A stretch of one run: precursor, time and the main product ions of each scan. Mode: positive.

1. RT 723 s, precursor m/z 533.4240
M/Z,relative abundance (%)
128.944,17
133.101,22
158.967,19
226.950,100
249.937,16
256.269,21
284.297,26
284.333,17
316.972,20
340.375,15
430.918,17
431.996,16
498.909,16
529.811,16
531.339,16
531.377,17
531.414,15
531.527,20

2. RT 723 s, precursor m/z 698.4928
M/Z,relative abundance (%)
122.100,7
158.963,14
165.130,5
226.952,100
253.141,6
294.936,6
311.294,5
362.927,22
420.882,5
430.915,29
460.480,6
498.898,13
538.531,7
566.893,23
634.983,5
676.865,5
695.463,10
698.488,32

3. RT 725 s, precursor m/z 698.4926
M/Z,relative abundance (%)
50.020,7
104.947,8
158.963,24
161.114,7
226.951,100
311.292,9
362.928,22
430.912,55
431.904,6
496.909,6
498.894,16
524.336,6
559.811,6
566.884,30
631.521,7
633.499,7
665.398,7
678.116,8

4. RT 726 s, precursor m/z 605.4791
M/Z,relative abundance (%)
129.992,50
137.008,42
187.959,51
226.952,71
231.133,36
236.127,38
277.117,43
291.188,36
314.962,36
334.772,39
456.431,47
472.893,38
512.956,47
547.291,37
560.418,40
563.394,36
602.456,37
603.408,100

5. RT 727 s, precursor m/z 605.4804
M/Z,relative abundance (%)
200.090,7
211.893,8
226.949,7
235.135,7
252.903,8
288.276,9
336.940,8
362.928,7
372.172,7
384.324,7
448.896,7
518.249,7
520.590,13
540.388,8
562.617,7
602.574,8
603.403,27
605.476,100

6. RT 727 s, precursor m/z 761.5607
M/Z,relative abundance (%)
221.074,5
226.955,15
294.935,5
320.863,5
352.889,5
420.893,7
428.290,5
433.287,5
464.160,5
471.295,5
477.336,5
487.375,5
494.563,5
522.598,7
556.859,5
757.044,5
757.520,12
761.550,100

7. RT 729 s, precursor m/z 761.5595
M/Z,relative abundance (%)
211.101,9
226.955,28
255.229,8
325.250,8
352.896,9
354.893,8
362.927,8
430.913,9
495.574,8
504.348,8
757.059,8
757.528,20
758.482,9
758.650,10
759.473,9
759.529,11
759.622,12
761.556,100

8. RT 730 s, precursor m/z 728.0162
M/Z,relative abundance (%)
226.952,6
685.438,100
685.530,4
686.443,54
687.442,16
725.779,3
728.013,13

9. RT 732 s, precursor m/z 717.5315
M/Z,relative abundance (%)
195.997,8
212.903,10
226.951,31
243.942,12
446.885,8
447.910,10
498.899,11
498.968,9
499.910,9
506.853,8
548.403,10
553.879,9
647.000,8
664.750,11
713.520,10
715.384,11
715.535,13
717.529,100

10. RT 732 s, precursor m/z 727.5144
M/Z,relative abundance (%)
226.948,6
591.455,3
685.435,100
686.439,45
687.442,15
727.513,11

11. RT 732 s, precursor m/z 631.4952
M/Z,relative abundance (%)
156.992,8
158.964,47
226.952,100
227.794,9
227.957,10
294.941,12
301.120,9
362.928,63
396.348,9
430.913,51
431.909,12
498.907,13
532.844,9
591.416,9
595.357,10
627.824,9
629.474,19
631.491,22

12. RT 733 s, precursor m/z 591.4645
M/Z,relative abundance (%)
184.890,5
200.947,5
235.135,5
270.985,5
274.897,5
276.159,5
331.168,5
349.195,7
363.085,5
482.573,5
492.454,5
496.543,5
507.565,5
538.600,5
588.542,6
589.398,11
589.470,10
591.461,100

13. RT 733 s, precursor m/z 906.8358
M/Z,relative abundance (%)
120.931,10
158.963,36
224.789,9
226.952,100
228.951,15
294.938,27
362.925,28
368.994,10
430.910,28
498.904,19
566.891,23
624.875,10
634.879,36
653.128,9
702.855,28
770.854,49
903.662,11
904.591,12

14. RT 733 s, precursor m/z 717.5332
M/Z,relative abundance (%)
48.956,5
158.964,4
214.153,5
221.110,4
226.950,8
242.921,4
243.936,8
255.111,5
289.111,4
311.927,5
322.252,4
362.926,7
376.937,4
430.915,7
462.225,6
621.850,6
715.547,9
717.526,100

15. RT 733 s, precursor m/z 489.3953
M/Z,relative abundance (%)
146.885,5
158.967,8
161.812,5
216.921,11
217.131,5
218.915,8
226.950,19
251.195,5
279.194,25
280.195,16
352.896,9
375.359,5
379.910,5
421.216,5
427.155,5
486.354,5
487.353,6
489.392,100

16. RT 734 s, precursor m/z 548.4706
M/Z,relative abundance (%)
226.210,1
226.949,1
270.242,15
271.245,3
282.282,1
298.273,17
299.275,4
300.277,1
326.303,14
327.308,3
545.372,1
548.465,100

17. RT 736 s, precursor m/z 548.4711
M/Z,relative abundance (%)
226.952,1
270.242,17
271.245,2
298.273,13
299.276,2
326.304,17
327.309,2
354.338,1
546.468,1
548.465,100

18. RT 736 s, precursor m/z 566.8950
M/Z,relative abundance (%)
158.964,42
226.951,100
227.954,15
261.079,11
294.939,47
312.319,13
362.925,68
363.926,12
364.938,10
430.916,45
431.920,17
466.535,15
498.909,10
526.480,16
532.874,14
548.606,10
561.555,13
564.432,15

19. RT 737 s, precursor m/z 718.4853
M/Z,relative abundance (%)
158.962,11
175.960,7
192.060,8
226.951,18
242.106,8
242.925,6
271.013,8
279.189,7
362.934,17
402.722,7
426.265,7
437.210,7
447.902,14
461.312,6
466.536,7
478.231,12
716.952,7
718.475,100

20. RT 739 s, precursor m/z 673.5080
M/Z,relative abundance (%)
146.115,3
200.951,4
216.922,3
226.952,7
227.956,2
228.982,3
237.141,3
258.165,3
362.934,3
430.909,6
446.888,3
540.898,3
669.968,6
670.460,5
670.597,3
670.646,3
671.593,3
673.500,100

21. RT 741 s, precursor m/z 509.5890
M/Z,relative abundance (%)
216.925,19
226.952,13
227.953,13
232.980,19
282.314,18
284.295,16
307.012,15
358.082,15
362.928,16
374.167,13
439.148,14
445.001,15
471.796,16
492.532,18
506.552,13
507.307,20
507.771,14
509.583,100

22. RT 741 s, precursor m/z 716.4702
M/Z,relative abundance (%)
158.965,1
220.185,1
226.952,4
316.229,1
379.922,1
424.243,1
430.923,1
432.219,1
446.884,1
447.902,2
460.219,1
478.233,1
566.903,1
578.503,1
582.848,1
649.466,1
713.525,1
716.461,100

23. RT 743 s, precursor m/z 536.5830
M/Z,relative abundance (%)
158.965,4
162.941,4
200.959,4
226.948,6
240.262,5
284.299,8
285.303,4
326.341,7
336.801,7
391.269,4
451.786,4
470.803,4
475.279,4
533.824,5
534.273,4
534.463,6
534.565,5
536.578,100

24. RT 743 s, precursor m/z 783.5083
M/Z,relative abundance (%)
158.961,8
214.844,7
226.950,40
242.941,7
280.998,8
292.941,7
381.300,7
389.185,7
403.250,7
430.923,12
441.160,7
447.907,9
577.886,7
651.852,12
716.459,14
779.558,13
781.609,13
783.500,100

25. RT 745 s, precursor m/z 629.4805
M/Z,relative abundance (%)
158.966,10
179.137,5
217.199,5
221.115,6
221.143,5
226.953,16
281.907,8
340.376,5
357.169,6
362.927,15
387.113,5
430.915,19
465.513,6
494.865,6
508.454,5
598.411,5
601.712,6
629.474,100

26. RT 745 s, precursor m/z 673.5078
M/Z,relative abundance (%)
128.951,7
140.111,9
265.961,7
311.295,9
385.376,8
393.829,8
403.935,8
423.225,7
432.921,7
576.172,8
606.274,8
623.291,9
640.432,8
640.957,8
669.955,14
670.464,19
671.535,7
673.501,100

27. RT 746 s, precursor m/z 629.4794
M/Z,relative abundance (%)
108.082,5
158.964,5
219.136,4
226.950,7
256.876,4
268.975,4
319.227,7
357.145,5
362.922,8
371.162,4
421.896,4
430.915,11
496.899,4
543.374,4
564.491,4
624.841,6
626.518,4
629.477,100

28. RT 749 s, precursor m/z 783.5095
M/Z,relative abundance (%)
122.092,2
158.963,3
226.953,6
266.149,1
362.923,2
430.913,3
513.430,2
538.531,1
582.856,2
583.880,2
634.878,1
649.392,2
676.555,1
715.830,2
780.499,1
781.623,1
781.716,2
783.502,100

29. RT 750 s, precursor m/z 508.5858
M/Z,relative abundance (%)
158.962,14
158.997,8
254.241,7
269.310,8
270.310,8
315.027,9
316.835,10
362.920,7
371.171,23
389.080,8
389.176,9
437.132,7
439.143,11
449.783,8
505.312,9
505.814,8
506.551,14
508.580,100

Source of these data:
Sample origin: Cyanobacteria
MS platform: maXis
Preparation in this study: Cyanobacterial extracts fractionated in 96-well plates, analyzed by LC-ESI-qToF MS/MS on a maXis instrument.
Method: LC-ESI-qToF MS/MS, maXis
Dataset: Cyanobacteria
